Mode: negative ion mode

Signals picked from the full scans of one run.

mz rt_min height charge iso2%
685.512 16.08 4.5e1 - -
925.213 16.08 3.4e1 - -
1037.752 16.08 2.0e1 - -
299.781 16.08 1.6e1 - -
693.547 16.08 5.3e1 - -
197.861 16.08 2.3e1 - -
957.593 16.08 2.1e1 - -
452.345 16.09 6.9e1 - -
1121.850 16.09 5.8e1 - -
555.419 16.09 5.6e1 - -
424.377 16.09 5.3e1 - -
145.930 16.10 1.5e1 - -
787.512 16.11 3.3e1 - -
667.518 16.11 2.9e1 - -
747.458 16.11 2.4e1 - -
726.510 16.11 1.5e1 - -
382.279 16.11 8.8e0 - -
763.575 16.12 4.4e1 - -
325.190 16.13 3.1e1 - -
923.682 16.13 2.7e1 - -
263.167 16.13 2.1e1 - -
694.528 16.13 1.8e1 - -
184.868 16.14 6.1e1 - -
686.485 16.14 2.4e1 - -
136.894 16.14 2.3e1 - -
670.524 16.14 3.3e1 - -
183.860 16.14 2.2e1 - -
1179.826 16.14 1.6e1 - -
141.931 16.14 1.3e1 - -
423.271 16.15 6.9e1 - -
1033.770 16.15 6.2e1 - -
613.443 16.15 2.5e1 - -
569.425 16.15 1.7e1 - -
132.929 16.15 1.1e1 - -
890.691 16.17 2.3e1 - -
293.184 16.18 4.4e1 - -
114.939 16.18 4.0e1 - -
1148.886 16.18 1.5e1 - -
693.539 16.19 6.6e1 - -
395.274 16.19 6.1e1 - -
125.932 16.19 5.7e1 - -
102.940 16.19 2.6e1 - -
918.696 16.19 2.2e1 - -
223.841 16.19 1.5e1 - -
573.439 16.19 5.0e1 - -
467.332 16.19 4.0e1 - -
216.860 16.19 3.4e1 - -
222.847 16.19 2.3e1 - -
1149.861 16.19 1.8e1 - -
1078.775 16.19 1.7e1 - -
705.600 16.19 1.1e1 - -
216.854 16.21 4.5e1 - -
899.668 16.21 3.0e1 - -
118.931 16.21 2.7e1 - -
453.346 16.23 4.7e1 - -
931.646 16.23 1.9e1 - -
134.897 16.24 5.5e1 - -
711.502 16.24 5.0e1 - -
263.173 16.24 2.1e1 - -
201.862 16.25 6.8e1 - -
693.542 16.25 6.5e1 - -
485.292 16.25 4.5e1 - -
923.675 16.25 2.9e1 - -
396.277 16.25 1.9e1 - -
717.561 16.25 1.8e1 - -
1033.758 16.25 7.0e1 - -
325.193 16.25 3.1e1 - -
763.574 16.25 2.9e1 - -
899.678 16.25 2.8e1 - -
410.280 16.25 1.3e1 - -
795.625 16.25 1.2e1 - -
882.706 16.25 9.2e0 - -
697.502 16.26 7.3e1 1 -
1034.775 16.26 5.8e1 - -
646.539 16.26 4.3e1 - -
1063.811 16.26 4.3e1 1 -
1122.859 16.26 3.3e1 - -
1131.826 16.26 2.2e1 - -
708.530 16.26 2.1e1 - -
368.976 16.26 1.6e1 - -
1132.788 16.26 1.4e1 - -
569.418 16.26 1.4e1 - -
1091.831 16.27 4.6e1 - -
1136.852 16.27 3.3e1 - -
749.467 16.27 2.0e1 - -
479.349 16.28 5.9e1 - -
125.932 16.28 4.5e1 - -
670.510 16.28 3.9e1 - -
671.513 16.28 3.2e1 - -
293.188 16.28 2.9e1 - -
681.509 16.28 2.2e1 - -
682.506 16.28 1.7e1 - -
764.571 16.28 1.5e1 - -
904.695 16.29 6.5e1 - -
699.521 16.29 4.2e1 - -
929.671 16.29 3.3e1 - -
1161.861 16.29 2.6e1 - -
925.250 16.29 2.5e1 - -
136.897 16.29 1.4e1 - -
670.532 16.30 4.1e1 - -
694.540 16.30 2.8e1 - -
486.301 16.30 1.9e1 - -
1036.753 16.30 1.8e1 - -
197.859 16.30 1.4e1 - -
781.432 16.30 1.2e1 - -
116.186 16.30 1.0e1 - -
805.625 16.30 5.3e1 - -
283.784 16.30 2.8e1 - -
1065.796 16.30 2.1e1 - -
453.345 16.31 6.2e1 1 -
184.867 16.31 4.2e1 - -
832.630 16.31 4.1e1 - -
929.699 16.31 3.5e1 - -
438.346 16.31 2.8e1 - -
846.616 16.31 2.6e1 - -
706.503 16.31 2.2e1 - -
527.455 16.31 1.6e1 - -
1033.773 16.32 7.4e1 - -
715.526 16.32 5.0e1 - -
409.280 16.32 3.2e1 - -
890.732 16.32 2.4e1 - -
874.666 16.32 1.7e1 - -
1106.833 16.33 4.1e1 - -
1035.765 16.33 3.6e1 - -
682.530 16.33 2.0e1 - -
802.591 16.33 1.9e1 - -
1011.782 16.33 1.7e1 - -
449.323 16.33 1.6e1 - -
799.576 16.34 2.4e1 - -
629.485 16.34 2.3e1 - -
1149.865 16.34 2.3e1 - -
700.519 16.34 2.2e1 - -
452.346 16.35 6.9e1 - -
1091.851 16.35 5.8e1 - -
381.279 16.35 2.9e1 - -
1161.850 16.35 2.5e1 - -
1107.820 16.35 2.5e1 - -
719.576 16.35 1.8e1 - -
772.419 16.35 1.7e1 - -
789.226 16.35 1.1e1 - -
673.263 16.36 6.0e1 - -
1049.776 16.36 2.1e1 - -
767.439 16.36 1.9e1 - -
687.269 16.36 6.2e1 - -
628.450 16.36 5.5e1 - -
609.271 16.36 3.2e1 - -
930.691 16.36 3.1e1 - -
198.868 16.36 2.3e1 - -
145.926 16.36 1.4e1 - -
1240.889 16.36 1.3e1 - -
1132.901 16.36 1.2e1 - -
670.272 16.37 5.8e1 - -
621.269 16.37 5.6e1 - -
614.482 16.37 1.2e1 - -
698.501 16.38 4.7e1 - -
846.628 16.38 3.5e1 - -
701.500 16.38 2.2e1 - -
789.571 16.38 1.9e1 - -
645.541 16.39 7.0e1 - -
293.184 16.39 4.1e1 - -
763.582 16.39 3.7e1 - -
742.439 16.39 1.9e1 - -
911.652 16.39 1.2e1 - -
669.517 16.40 7.1e1 - -
113.929 16.41 7.5e1 - -
201.866 16.41 5.7e1 - -
102.937 16.41 3.0e1 - -
833.630 16.41 2.9e1 - -
806.622 16.41 2.8e1 - -
760.570 16.41 2.5e1 - -
851.439 16.41 1.9e1 - -
845.609 16.41 5.5e1 - -
699.518 16.41 4.4e1 - -
745.455 16.41 4.1e1 - -
874.687 16.41 2.8e1 - -
263.168 16.41 2.6e1 - -
933.697 16.41 2.2e1 - -
689.490 16.41 2.0e1 - -
705.490 16.42 5.6e1 - -
1091.832 16.42 5.3e1 - -
693.539 16.42 5.1e1 - -
959.588 16.42 3.9e1 - -
899.672 16.42 3.6e1 - -
913.671 16.42 1.9e1 - -
783.436 16.43 4.6e1 - -
134.899 16.43 4.3e1 - -
409.281 16.43 4.1e1 - -
1065.796 16.43 2.9e1 - -
719.573 16.43 2.6e1 - -
707.487 16.43 2.1e1 - -
184.866 16.44 4.0e1 - -
628.461 16.44 2.7e1 - -
980.774 16.44 1.2e1 - -
234.825 16.44 1.1e1 - -
183.864 16.45 1.4e1 - -
645.534 16.46 6.7e1 - -
201.862 16.46 5.4e1 - -
485.291 16.46 4.6e1 - -
125.935 16.46 3.8e1 - -
1122.854 16.46 6.0e1 - -
